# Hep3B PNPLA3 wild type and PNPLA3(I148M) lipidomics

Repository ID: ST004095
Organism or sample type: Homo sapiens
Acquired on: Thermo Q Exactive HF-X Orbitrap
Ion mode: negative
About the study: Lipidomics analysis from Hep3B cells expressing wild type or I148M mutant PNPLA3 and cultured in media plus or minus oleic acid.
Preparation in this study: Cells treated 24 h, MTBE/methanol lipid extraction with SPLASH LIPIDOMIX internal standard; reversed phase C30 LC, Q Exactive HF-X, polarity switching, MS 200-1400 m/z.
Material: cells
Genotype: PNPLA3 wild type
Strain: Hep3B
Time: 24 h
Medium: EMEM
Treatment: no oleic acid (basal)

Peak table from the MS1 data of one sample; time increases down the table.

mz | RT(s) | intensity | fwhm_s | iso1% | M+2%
839.6187 | 924 | 6.7e4 | 21 | 52 | -
757.6228 | 924 | 5.2e4 | 19 | 64 | -
348.9542 | 924 | 4.4e4 | 22 | - | -
1534.8974 | 925 | 5.5e4 | 7 | 77 | 49
819.6515 | 926 | 1.9e5 | 19 | - | -
244.9006 | 926 | 5.4e4 | 36 | - | -
844.5973 | 927 | 9.7e4 | 22 | 38 | -
742.6324 | 927 | 5.7e4 | 22 | - | -
846.6241 | 928 | 3.5e5 | 25 | 47 | -
1628.9631 | 928 | 4.6e4 | 10 | 87 | -
859.5876 | 929 | 1.8e5 | 26 | 68 | 27
762.6016 | 929 | 1.8e5 | 71 | 49 | 36
224.8800 | 929 | 6.5e4 | 25 | - | -
785.5909 | 929 | 6.3e4 | 11 | - | -
1246.7659 | 929 | 1.2e5 | 7 | 74 | 31
846.5643 | 929 | 1.0e5 | 7 | 59 | -
816.6123 | 929 | 7.8e4 | 30 | - | -
820.6086 | 929 | 7.4e4 | 10 | - | -
944.7048 | 929 | 7.2e4 | 6 | 60 | -
1132.7773 | 929 | 4.8e4 | 5 | 83 | -
868.6452 | 929 | 4.0e4 | 17 | - | -
1369.8571 | 930 | 2.8e5 | 8 | 78 | 38
808.5872 | 930 | 2.5e5 | 7 | 59 | -
1331.8183 | 930 | 2.3e5 | 6 | 77 | 33
840.6582 | 930 | 1.9e5 | 6 | 63 | 16
843.5946 | 930 | 1.5e5 | 25 | - | -
908.6432 | 930 | 9.3e4 | 6 | 59 | -
1399.8054 | 930 | 7.3e4 | 6 | 71 | -
1058.6997 | 930 | 6.4e4 | 7 | 76 | -
1437.8452 | 930 | 5.8e4 | 6 | 76 | -
1280.8298 | 930 | 4.1e4 | 5 | - | -
654.5603 | 931 | 1.7e5 | 7 | - | -
681.5795 | 931 | 1.4e5 | 7 | 33 | -
618.5837 | 931 | 1.1e5 | 6 | 34 | -
678.6047 | 932 | 1.4e5 | 6 | 45 | -
868.6050 | 932 | 9.3e4 | 15 | 57 | -
910.6545 | 932 | 6.8e4 | 25 | - | -
848.6270 | 932 | 6.2e4 | 26 | 41 | -
224.0276 | 932 | 4.7e4 | 7 | - | -
798.6493 | 932 | 4.1e4 | 11 | - | -
223.0281 | 933 | 3.7e5 | 6 | - | -
239.0595 | 933 | 2.8e5 | 6 | - | -
690.5661 | 933 | 1.7e5 | 6 | 35 | -
313.0786 | 933 | 1.4e5 | 6 | - | -
730.5768 | 933 | 9.6e4 | 7 | 63 | -
1182.7799 | 933 | 6.8e4 | 13 | 73 | -
1412.3358 | 933 | 5.3e4 | 6 | 122 | -
1401.8851 | 933 | 4.5e4 | 5 | - | -
1386.3181 | 933 | 4.5e4 | 5 | 88 | 69
622.5784 | 934 | 2.2e5 | 6 | 45 | -
592.5675 | 935 | 1.5e5 | 5 | 43 | -
919.6289 | 935 | 5.9e4 | 9 | - | -
979.6360 | 935 | 4.4e4 | 13 | - | -
628.5445 | 936 | 3.0e5 | 5 | 41 | 29
655.5636 | 936 | 2.0e5 | 7 | 47 | -
752.5508 | 936 | 1.2e5 | 6 | 46 | -
893.6485 | 936 | 9.4e4 | 22 | - | -
430.0691 | 937 | 4.5e4 | 39 | - | -
212.9105 | 938 | 2.3e5 | 37 | - | -
866.6297 | 939 | 6.9e4 | 19 | - | -
911.6490 | 939 | 1.9e5 | 14 | 48 | 23
1154.7787 | 939 | 1.8e5 | 5 | 60 | -
1192.7955 | 939 | 1.1e5 | 7 | 66 | -
827.6002 | 939 | 5.0e4 | 5 | - | -
945.6442 | 939 | 4.7e4 | 3 | - | -
401.0830 | 939 | 4.1e4 | 3 | - | -
1052.6939 | 940 | 3.6e5 | 5 | 62 | 23
1016.7260 | 940 | 3.3e5 | 5 | 67 | 25
872.6176 | 940 | 2.1e5 | 7 | 57 | 18
802.5611 | 940 | 7.2e4 | 67 | - | -
703.5909 | 940 | 5.1e4 | 13 | - | -
769.6242 | 941 | 2.4e5 | 6 | 51 | 18
1163.7512 | 941 | 8.8e4 | 13 | 75 | -
738.5862 | 941 | 5.5e4 | 6 | - | -
584.5338 | 941 | 4.3e4 | 9 | - | -
867.6330 | 941 | 4.2e4 | 12 | - | -
810.6016 | 942 | 1.3e5 | 7 | - | -
990.6474 | 942 | 1.2e5 | 5 | - | -
696.6150 | 942 | 1.2e5 | 11 | - | -
890.6941 | 942 | 9.6e4 | 6 | - | -
236.1053 | 942 | 8.1e4 | 8 | - | -
242.9946 | 942 | 7.7e4 | 18 | - | -
486.9968 | 942 | 5.6e4 | 33 | - | -
235.9317 | 942 | 4.6e4 | 13 | - | -
229.1443 | 942 | 4.0e4 | 29 | - | -
764.6030 | 943 | 2.2e5 | 9 | 39 | -
720.5769 | 943 | 1.8e5 | 6 | 55 | -
728.6030 | 943 | 4.7e4 | 9 | - | -
230.9859 | 943 | 4.6e4 | 11 | - | -
228.9939 | 943 | 4.0e4 | 11 | - | -
1095.8542 | 944 | 2.8e5 | 13 | 68 | 35
652.5893 | 944 | 2.4e5 | 5 | 48 | -
592.5671 | 944 | 1.9e5 | 6 | - | -
861.6877 | 944 | 1.7e5 | 14 | - | -
481.3324 | 944 | 1.3e5 | 21 | 46 | -
697.6183 | 944 | 9.1e4 | 6 | - | -
582.5303 | 944 | 7.1e4 | 19 | - | -
926.6135 | 944 | 6.0e4 | 13 | - | -
984.6311 | 944 | 5.0e4 | 4 | - | -
757.6484 | 944 | 4.9e4 | 10 | - | -
297.1622 | 944 | 4.8e4 | 30 | - | -
709.6467 | 945 | 2.7e5 | 21 | 51 | -
847.6489 | 945 | 2.3e5 | 12 | - | -
761.6395 | 945 | 2.0e5 | 10 | 49 | -
701.5847 | 945 | 1.7e5 | 30 | 59 | -
941.6379 | 945 | 1.5e5 | 14 | 71 | -
731.6220 | 945 | 1.4e5 | 23 | - | -
214.3587 | 945 | 1.3e5 | 10 | - | -
647.4662 | 945 | 1.1e5 | 42 | - | -
1123.6088 | 945 | 1.0e5 | 17 | - | -
657.4747 | 945 | 9.8e4 | 30 | - | -
865.0406 | 945 | 9.5e4 | 14 | - | -
1039.6438 | 945 | 9.1e4 | 13 | - | -
943.7123 | 945 | 8.6e4 | 12 | - | -
1007.8993 | 945 | 8.5e4 | 18 | 68 | -
1667.3507 | 945 | 8.5e4 | 3 | 73 | -
875.6712 | 945 | 7.7e4 | 14 | - | -
302.8306 | 945 | 6.6e4 | 23 | - | -
214.4245 | 945 | 5.5e4 | 15 | - | -
829.5928 | 945 | 5.4e4 | 14 | - | -
754.5779 | 945 | 5.2e4 | 12 | - | -
462.3228 | 945 | 5.0e4 | 37 | - | -
851.3951 | 945 | 4.7e4 | 11 | - | -
1002.6014 | 945 | 4.2e4 | 9 | - | -
987.6340 | 946 | 3.1e5 | 14 | 74 | 23
1061.6379 | 946 | 3.0e5 | 15 | 53 | -
1670.3533 | 946 | 2.8e5 | 10 | 98 | 50
693.6522 | 946 | 2.4e5 | 9 | 63 | -
677.5451 | 946 | 2.2e5 | 71 | 48 | -
971.6567 | 946 | 1.5e5 | 14 | 55 | -
473.2827 | 946 | 1.4e5 | 23 | - | -
555.4984 | 946 | 1.3e5 | 27 | - | -
796.5871 | 946 | 1.3e5 | 6 | - | -
811.5821 | 946 | 1.2e5 | 42 | - | -
1738.3378 | 946 | 1.0e5 | 9 | 111 | 63
780.5915 | 946 | 8.6e4 | 7 | - | -
915.6350 | 946 | 8.4e4 | 13 | 58 | -
1145.6007 | 946 | 5.5e4 | 12 | - | -
315.2541 | 946 | 5.3e4 | 12 | - | -
791.6111 | 946 | 5.0e4 | 26 | - | -
818.5885 | 946 | 4.6e4 | 5 | - | -
214.6700 | 946 | 4.3e4 | 13 | - | -
777.6348 | 947 | 2.3e5 | 28 | 64 | -
1055.6203 | 947 | 1.8e5 | 12 | 66 | 25
1129.6246 | 947 | 1.3e5 | 17 | 74 | -
649.5139 | 947 | 1.2e5 | 54 | 57 | -
909.6898 | 947 | 1.1e5 | 14 | 43 | -
743.5961 | 947 | 1.0e5 | 26 | 52 | -
483.4421 | 947 | 8.9e4 | 26 | - | -
1197.6120 | 947 | 7.4e4 | 15 | - | -
1075.8854 | 947 | 6.7e4 | 10 | 90 | -
1806.3238 | 947 | 6.7e4 | 5 | 81 | -
1191.5949 | 947 | 6.6e4 | 18 | 80 | -
513.4515 | 947 | 6.0e4 | 26 | - | -
841.6276 | 947 | 5.6e4 | 34 | - | -
485.4200 | 947 | 5.6e4 | 30 | - | -
795.5899 | 947 | 5.6e4 | 46 | - | -
214.4190 | 947 | 5.5e4 | 15 | - | -
859.7324 | 947 | 5.4e4 | 5 | - | -
769.5719 | 948 | 1.9e5 | 28 | - | -
792.6137 | 948 | 1.5e5 | 15 | - | -
874.6680 | 948 | 1.4e5 | 12 | - | -
857.2110 | 948 | 1.1e5 | 8 | 59 | -
848.6522 | 948 | 1.0e5 | 12 | - | -
850.4055 | 948 | 1.0e5 | 12 | - | -
849.6467 | 948 | 9.9e4 | 10 | - | -
944.7166 | 948 | 7.2e4 | 10 | - | -
1293.8383 | 948 | 6.5e4 | 7 | - | -
1010.6322 | 948 | 6.4e4 | 20 | - | -
243.1602 | 948 | 5.8e4 | 8 | - | -
834.5303 | 948 | 5.0e4 | 31 | - | -
681.6139 | 948 | 4.5e4 | 8 | - | -
1040.6450 | 948 | 4.2e4 | 14 | - | -
909.6403 | 948 | 4.1e4 | 6 | - | -
857.2237 | 948 | 8.6e4 | 8 | - | -
1124.6122 | 948 | 7.8e4 | 13 | - | -
1051.8268 | 948 | 7.6e4 | 6 | - | -
383.3533 | 948 | 4.1e4 | 23 | - | -
539.5048 | 949 | 8.0e4 | 16 | - | -
742.6328 | 949 | 5.6e4 | 64 | - | -
457.3889 | 949 | 4.2e4 | 13 | - | -
840.5741 | 950 | 1.9e5 | 7 | 47 | 26
870.6667 | 950 | 1.3e5 | 7 | 59 | -
983.8404 | 950 | 9.0e4 | 7 | - | -
1009.6242 | 950 | 7.0e4 | 18 | - | -
812.5853 | 950 | 6.6e4 | 24 | - | -
1063.6445 | 950 | 6.4e4 | 13 | - | -
908.5618 | 951 | 5.9e4 | 6 | - | -
738.5871 | 952 | 1.5e5 | 7 | - | -
1353.8587 | 952 | 5.9e4 | 5 | 91 | -
1129.7475 | 952 | 5.8e4 | 8 | 84 | -
748.6189 | 952 | 5.5e4 | 29 | - | -
248.9527 | 952 | 5.2e4 | 9 | - | -
644.5991 | 952 | 5.1e4 | 5 | - | -
297.2435 | 952 | 4.3e4 | 26 | - | -
814.5610 | 952 | 3.9e4 | 7 | - | -
746.5714 | 953 | 3.1e5 | 7 | 62 | 14
1399.8668 | 953 | 1.5e5 | 6 | 84 | 42
1234.7645 | 953 | 1.4e5 | 6 | 62 | -
692.5731 | 953 | 9.7e4 | 7 | - | -
